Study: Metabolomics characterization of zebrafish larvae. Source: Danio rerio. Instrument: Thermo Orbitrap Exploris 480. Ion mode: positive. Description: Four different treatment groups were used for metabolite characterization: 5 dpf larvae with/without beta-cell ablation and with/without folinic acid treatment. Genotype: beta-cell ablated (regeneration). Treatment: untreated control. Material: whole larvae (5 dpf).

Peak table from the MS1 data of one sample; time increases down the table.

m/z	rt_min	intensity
128.904	0.48	6.5e4
128.904	0.68	6.5e4
146.064	1.07	2.5e5
132.102	1.07	2.4e5
170.096	1.07	2.1e5
169.170	1.07	2.1e5
104.107	1.07	2.1e5
125.071	1.07	1.2e5
74.071	1.07	1.1e5
99.092	1.07	1.1e5
158.165	1.07	1.1e5
102.091	1.07	1.0e5
116.107	1.07	8.5e4
70.065	1.07	7.7e4
155.154	1.07	7.1e4
141.102	1.07	6.9e4
100.076	1.07	6.8e4
156.149	1.07	6.7e4
149.023	1.07	6.6e4
155.118	1.07	6.5e4
84.081	1.07	6.4e4
127.087	1.07	6.3e4
74.096	1.09	5.2e5
101.107	1.09	4.5e5
135.102	1.09	2.5e5
203.121	1.09	1.7e5
215.070	1.09	1.1e5
360.311	1.09	9.0e4
207.116	1.09	6.9e4
102.128	1.09	6.3e4
175.090	1.11	1.8e5
152.057	1.12	3.8e5
163.133	1.12	2.3e5
315.253	1.12	7.1e4
708.513	1.12	6.8e4
85.076	1.14	5.4e5
774.601	1.14	2.0e5
98.071	1.14	1.8e5
159.113	1.14	1.4e5
786.601	1.14	8.4e4
800.617	1.14	7.9e4
479.345	1.17	6.6e4
820.585	1.19	8.7e4
852.604	1.19	6.8e4
523.372	1.19	6.3e4
822.594	1.20	1.1e5
136.062	1.21	4.8e5
118.086	1.22	5.6e5
778.569	1.22	1.1e5
501.359	1.22	8.3e4
230.140	1.23	7.1e4
866.620	1.23	6.9e4
720.524	1.23	6.5e4
85.076	1.25	5.3e5
158.096	1.25	2.5e5
112.051	1.26	1.1e5
124.087	1.28	2.8e5
98.071	1.28	2.4e5
97.040	1.28	9.0e4
764.553	1.28	6.6e4
85.076	1.34	2.7e5
72.081	1.37	1.9e5
268.104	1.38	1.9e5
89.107	1.41	1.8e5
247.210	1.41	6.6e4
85.076	1.43	3.2e5
98.071	1.43	2.5e5
274.274	1.49	6.4e4
252.109	1.54	1.2e5
747.573	1.54	7.2e4
85.076	1.61	5.0e5
98.071	1.61	1.2e5
810.599	1.65	8.3e4
746.570	1.66	1.4e5
82.053	1.70	2.7e5
332.331	1.71	9.4e4
186.058	1.72	6.9e4
110.071	1.74	6.9e4
242.981	1.75	2.6e5
289.133	1.77	1.2e5
302.128	1.77	1.0e5
663.144	1.79	5.2e5
238.026	1.79	2.4e5
448.107	1.79	1.5e5
878.180	1.79	1.2e5
668.099	1.79	1.1e5
141.042	1.79	8.5e4
220.999	1.80	1.3e5
491.293	1.80	6.4e4
532.354	1.81	1.0e5
446.375	1.81	8.8e4
483.091	1.82	1.1e5
135.055	1.83	9.5e4
285.081	1.84	1.8e5
336.311	1.84	1.4e5
427.357	1.84	1.0e5
344.226	1.84	9.8e4
428.364	1.84	9.5e4
330.210	1.84	9.2e4
232.039	1.84	6.4e4
318.054	1.86	2.9e5
416.268	1.86	2.0e5
153.048	1.86	1.8e5
250.032	1.86	1.6e5
182.081	1.86	1.5e5
319.284	1.86	1.3e5
233.005	1.86	1.1e5
301.118	1.86	7.9e4
98.071	1.87	5.3e5
85.076	1.87	4.8e5
124.087	1.87	4.7e5
287.096	1.87	2.8e5
460.294	1.87	2.2e5
341.178	1.87	2.0e5
504.322	1.87	1.8e5
380.337	1.87	1.0e5
488.325	1.87	8.0e4
363.311	1.87	7.2e4
294.043	1.88	2.9e5
344.189	1.88	2.0e5
327.163	1.88	1.8e5
424.363	1.88	1.0e5
307.039	1.88	1.0e5
447.382	1.88	6.9e4
430.380	1.89	6.6e5
429.373	1.89	6.1e5
511.345	1.89	2.6e5
468.390	1.89	1.2e5
309.054	1.89	1.1e5
529.375	1.89	9.0e4
548.346	1.89	6.8e4
453.278	1.90	5.7e5
860.571	1.90	1.7e5
458.234	1.90	1.1e5
438.267	1.90	8.3e4
512.416	1.90	6.8e4
311.237	1.90	6.4e4
414.268	1.92	6.0e5
427.263	1.92	3.0e5
380.189	1.92	1.1e5
420.315	1.92	1.0e5
378.267	1.92	7.4e4
431.294	1.92	7.0e4
360.221	1.93	3.2e5
528.372	1.93	2.7e5
364.252	1.93	2.5e5
388.252	1.93	1.5e5
526.320	1.93	1.4e5
363.240	1.93	6.5e4
432.218	1.93	6.3e4
346.205	1.94	4.9e5
350.236	1.94	2.3e5
358.205	1.94	2.3e5
382.205	1.94	1.8e5
384.221	1.94	1.7e5
812.571	1.94	8.1e4
386.236	1.94	6.9e4
513.288	1.94	6.9e4
332.189	1.95	6.1e5
336.221	1.95	4.6e5
348.220	1.95	3.2e5
270.106	1.95	1.8e5
412.253	1.95	1.4e5
394.168	1.95	1.3e5
337.143	1.95	9.9e4
325.201	1.95	8.5e4
373.215	1.95	7.8e4
378.172	1.95	7.5e4
434.293	1.95	6.4e4
322.205	1.96	4.5e5
224.092	1.96	2.4e5
406.262	1.96	1.5e5
524.305	1.96	1.4e5
420.278	1.96	1.0e5
368.153	1.96	8.8e4
436.309	1.96	7.3e4
330.173	1.97	4.4e5
434.236	1.97	2.4e5
318.173	1.97	1.6e5
454.262	1.97	7.8e4
271.119	1.97	7.6e4
342.191	1.97	7.1e4
418.299	1.97	6.3e4
460.237	1.99	1.6e5
492.312	1.99	1.6e5
452.247	1.99	9.1e4
342.137	1.99	7.7e4
477.263	1.99	6.3e4
308.189	2.00	4.8e5
456.242	2.00	4.2e5
306.173	2.00	4.0e5
351.076	2.00	3.3e5
426.230	2.00	2.9e5
788.574	2.00	2.4e5
454.226	2.00	1.9e5
814.587	2.00	1.6e5
867.517	2.00	1.5e5
304.158	2.00	1.5e5
392.247	2.00	1.4e5
328.157	2.00	1.3e5
849.507	2.00	1.1e5
348.111	2.00	1.0e5
344.153	2.00	8.3e4
380.116	2.00	7.9e4
404.247	2.00	6.7e4
408.220	2.01	2.8e5
390.267	2.01	1.2e5
363.159	2.01	9.8e4
532.331	2.01	9.4e4
408.277	2.01	8.4e4
473.268	2.01	7.9e4
402.195	2.01	7.6e4
282.137	2.02	6.2e5
165.091	2.02	2.7e5
454.389	2.02	2.2e5
401.342	2.02	2.1e5
364.215	2.02	1.8e5
381.170	2.02	1.5e5
400.215	2.02	1.2e5
481.298	2.02	8.4e4
294.173	2.03	2.7e5
378.231	2.03	2.5e5
292.158	2.03	2.3e5
428.210	2.03	1.8e5
376.252	2.03	1.7e5
302.142	2.03	1.5e5
316.121	2.03	1.2e5
428.247	2.03	8.5e4
349.143	2.03	7.4e4
462.174	2.05	2.2e5
380.247	2.05	2.2e5
376.216	2.05	1.9e5
318.137	2.05	1.5e5
394.262	2.05	1.1e5
330.246	2.05	1.1e5
424.215	2.05	9.6e4
256.090	2.05	9.1e4
233.190	2.05	7.9e4
398.198	2.05	7.4e4
290.142	2.05	6.8e4
278.142	2.06	2.6e5
232.027	2.06	6.7e4
342.172	2.06	6.4e4
172.072	2.07	5.6e5
449.149	2.07	3.1e5
362.236	2.07	3.0e5
314.106	2.07	8.1e4
85.076	2.08	4.7e5
249.000	2.08	4.2e5
466.176	2.08	4.1e5
98.071	2.08	3.8e5
124.087	2.08	3.6e5
376.143	2.08	1.8e5
274.011	2.08	1.8e5
470.257	2.08	1.5e5
169.043	2.08	9.9e4
266.026	2.08	8.1e4
493.259	2.08	7.8e4
590.388	2.08	6.4e4
402.158	2.09	3.6e5
276.126	2.09	3.3e5
388.143	2.09	3.1e5
383.331	2.09	3.0e5
444.242	2.09	2.5e5
354.173	2.09	2.3e5
348.184	2.09	2.2e5
280.158	2.09	2.1e5
374.127	2.09	1.8e5
304.121	2.09	1.3e5
362.200	2.09	1.3e5
372.184	2.09	1.1e5
816.600	2.09	8.4e4
446.179	2.09	8.2e4
788.656	2.09	7.5e4
458.221	2.09	7.0e4
290.069	2.09	6.8e4
219.174	2.09	6.5e4
274.111	2.09	6.5e4
346.168	2.10	2.7e5
468.191	2.10	2.6e5
548.325	2.10	2.5e5
374.200	2.10	2.3e5
264.126	2.10	1.9e5
253.086	2.10	1.9e5
366.231	2.10	1.9e5
415.321	2.10	1.2e5
225.091	2.10	1.0e5
393.170	2.10	1.0e5
266.142	2.10	9.9e4
342.154	2.10	9.8e4
442.226	2.10	9.8e4
430.262	2.10	9.2e4
810.532	2.10	7.7e4
537.284	2.10	7.2e4
498.213	2.10	6.4e4
466.120	2.11	9.1e4
476.231	2.13	2.3e5
334.169	2.13	1.4e5
322.168	2.14	2.7e5
549.329	2.14	6.9e4
420.217	2.15	7.2e4
252.126	2.16	1.2e5
353.269	2.16	7.8e4
346.222	2.16	6.8e4
350.200	2.17	4.6e5
320.153	2.17	3.7e5
284.122	2.17	3.5e5
392.186	2.17	2.5e5
312.217	2.17	2.3e5
250.111	2.17	2.2e5
352.215	2.17	2.2e5
330.137	2.17	1.4e5
253.122	2.17	1.2e5
370.145	2.17	1.1e5
375.159	2.17	8.5e4
397.141	2.17	7.9e4
440.210	2.17	6.6e4
299.258	2.17	6.4e4
350.163	2.17	6.3e4
386.163	2.18	6.0e5
295.190	2.18	5.4e5
430.380	2.18	5.1e5
306.173	2.18	4.2e5
624.447	2.18	3.8e5
429.373	2.18	3.8e5
260.168	2.18	3.7e5
341.154	2.18	3.6e5
272.222	2.18	2.0e5
499.353	2.18	1.8e5
426.195	2.18	1.7e5
610.432	2.18	1.7e5
597.488	2.18	1.5e5
323.143	2.18	1.3e5
381.146	2.18	1.2e5
303.136	2.18	1.2e5
346.132	2.18	1.0e5
606.413	2.18	9.4e4
340.194	2.18	9.1e4
271.227	2.18	9.0e4
405.204	2.18	8.2e4
385.274	2.20	2.5e5
236.165	2.20	9.8e4
360.275	2.20	9.8e4
414.285	2.20	7.6e4
367.284	2.21	6.7e5
336.184	2.21	4.0e5
786.528	2.21	3.3e5
338.200	2.21	1.8e5
299.162	2.21	1.5e5
349.274	2.21	1.5e5
335.220	2.21	1.4e5
383.279	2.21	9.8e4
358.295	2.21	9.8e4
372.275	2.21	8.1e4
344.279	2.21	8.1e4
349.199	2.21	7.9e4
328.212	2.22	3.6e5
372.147	2.22	9.7e4
314.132	2.22	9.5e4
538.244	2.22	7.4e4
309.206	2.23	6.9e5
330.264	2.23	5.0e5
318.173	2.23	2.0e5
326.196	2.24	6.6e5
564.320	2.24	3.7e5
812.544	2.24	2.6e5
250.119	2.24	1.2e5
449.349	2.24	1.1e5
444.297	2.24	1.0e5
324.184	2.24	9.8e4
788.541	2.24	9.2e4
680.481	2.24	6.6e4
413.305	2.24	6.4e4
555.297	2.25	6.4e5
506.192	2.25	4.9e5
475.339	2.25	4.8e5
407.302	2.25	4.4e5
387.139	2.25	3.6e5
313.238	2.25	3.5e5
751.510	2.25	2.6e5
398.241	2.25	2.6e5
564.356	2.25	2.6e5
283.190	2.25	2.6e5
281.211	2.25	2.3e5
317.211	2.25	2.1e5
381.315	2.25	2.0e5
539.277	2.25	1.9e5
574.314	2.25	1.5e5
473.337	2.25	1.3e5
310.200	2.25	1.3e5
327.217	2.25	1.3e5
621.400	2.25	1.2e5
622.406	2.25	1.1e5
623.504	2.25	1.1e5
458.311	2.25	1.1e5
137.587	2.25	1.0e5
578.372	2.25	8.6e4
323.222	2.25	8.3e4
479.283	2.25	7.7e4
128.904	2.25	7.4e4
